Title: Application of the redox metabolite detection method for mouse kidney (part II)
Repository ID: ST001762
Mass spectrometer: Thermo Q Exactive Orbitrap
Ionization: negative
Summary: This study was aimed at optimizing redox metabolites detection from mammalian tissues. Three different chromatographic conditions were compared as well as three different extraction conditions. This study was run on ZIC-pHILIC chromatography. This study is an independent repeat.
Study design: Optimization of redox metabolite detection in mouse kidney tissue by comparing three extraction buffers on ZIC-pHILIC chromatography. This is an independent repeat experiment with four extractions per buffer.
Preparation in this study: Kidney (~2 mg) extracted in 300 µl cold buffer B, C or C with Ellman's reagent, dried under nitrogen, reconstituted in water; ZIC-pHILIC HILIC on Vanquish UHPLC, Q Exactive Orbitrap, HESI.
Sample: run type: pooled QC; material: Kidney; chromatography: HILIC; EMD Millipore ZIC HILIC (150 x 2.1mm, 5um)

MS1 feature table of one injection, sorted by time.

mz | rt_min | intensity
279.234 | 9.22 | 1.7e5
124.003 | 9.24 | 9.7e5
190.036 | 9.24 | 6.8e5
364.042 | 9.24 | 3.7e5
376.042 | 9.24 | 2.6e5
363.075 | 9.24 | 2.4e5
250.020 | 9.24 | 2.0e5
305.052 | 9.24 | 1.8e5
397.000 | 9.24 | 1.7e5
125.005 | 9.27 | 8.4e5
108.013 | 9.27 | 6.8e5
174.962 | 9.27 | 4.0e5
460.080 | 9.27 | 1.9e5
665.111 | 9.27 | 1.8e5
500.054 | 9.27 | 1.6e5
382.063 | 9.27 | 1.6e5
288.917 | 9.27 | 1.5e5
463.003 | 9.27 | 1.5e5
272.007 | 9.27 | 1.3e5
300.120 | 9.27 | 1.2e5
229.977 | 9.29 | 9.8e5
339.057 | 9.29 | 4.7e5
164.000 | 9.29 | 4.4e5
73.568 | 9.29 | 4.3e5
175.040 | 9.29 | 3.7e5
138.020 | 9.29 | 3.5e5
227.202 | 9.29 | 2.3e5
283.264 | 9.29 | 1.9e5
73.681 | 9.29 | 1.5e5
274.104 | 9.29 | 1.4e5
408.014 | 9.29 | 1.4e5
437.021 | 9.29 | 1.3e5
269.523 | 9.29 | 1.3e5
278.002 | 9.29 | 1.2e5
292.059 | 9.29 | 1.2e5
323.025 | 9.29 | 1.2e5
127.051 | 9.32 | 9.4e5
73.570 | 9.32 | 6.2e5
368.039 | 9.32 | 1.6e5
254.034 | 9.32 | 1.6e5
261.073 | 9.32 | 1.4e5
273.000 | 9.32 | 1.3e5
365.136 | 9.32 | 1.0e5
476.094 | 9.32 | 9.9e4
341.073 | 9.32 | 9.7e4
334.105 | 9.32 | 9.6e4
320.066 | 9.32 | 8.6e4
251.026 | 9.32 | 8.2e4
317.033 | 9.32 | 8.1e4
182.009 | 9.34 | 5.2e5
278.999 | 9.34 | 4.7e5
265.020 | 9.34 | 1.9e5
665.071 | 9.34 | 1.5e5
809.102 | 9.34 | 1.5e5
249.150 | 9.34 | 1.3e5
305.136 | 9.34 | 1.2e5
289.141 | 9.34 | 9.5e4
465.028 | 9.36 | 2.2e5
335.065 | 9.37 | 9.1e5
188.057 | 9.37 | 8.4e5
379.069 | 9.37 | 7.2e5
196.054 | 9.37 | 3.6e5
684.088 | 9.37 | 2.4e5
275.125 | 9.37 | 2.4e5
167.044 | 9.37 | 2.2e5
378.073 | 9.37 | 2.1e5
299.100 | 9.37 | 2.1e5
154.062 | 9.37 | 2.0e5
562.037 | 9.37 | 1.9e5
261.150 | 9.37 | 1.5e5
558.066 | 9.37 | 1.4e5
340.561 | 9.37 | 1.1e5
158.127 | 9.37 | 9.3e4
319.048 | 9.37 | 9.1e4
449.109 | 9.37 | 8.8e4
175.036 | 9.39 | 4.8e5
121.041 | 9.39 | 3.4e5
340.127 | 9.39 | 2.7e5
188.104 | 9.39 | 2.2e5
235.170 | 9.39 | 1.3e5
143.071 | 9.39 | 1.3e5
364.089 | 9.39 | 1.3e5
391.033 | 9.39 | 1.1e5
300.120 | 9.39 | 8.9e4
253.217 | 9.39 | 8.9e4
325.054 | 9.39 | 7.8e4
187.109 | 9.41 | 4.4e5
231.099 | 9.41 | 4.4e5
682.132 | 9.41 | 2.1e5
123.902 | 9.41 | 1.3e5
157.087 | 9.41 | 1.3e5
135.945 | 9.41 | 1.1e5
387.068 | 9.41 | 1.1e5
309.046 | 9.41 | 8.9e4
112.988 | 9.44 | 3.4e5
93.035 | 9.44 | 1.7e5
337.078 | 9.44 | 1.2e5
994.186 | 9.44 | 1.0e5
265.083 | 9.44 | 8.5e4
135.971 | 9.46 | 4.4e5
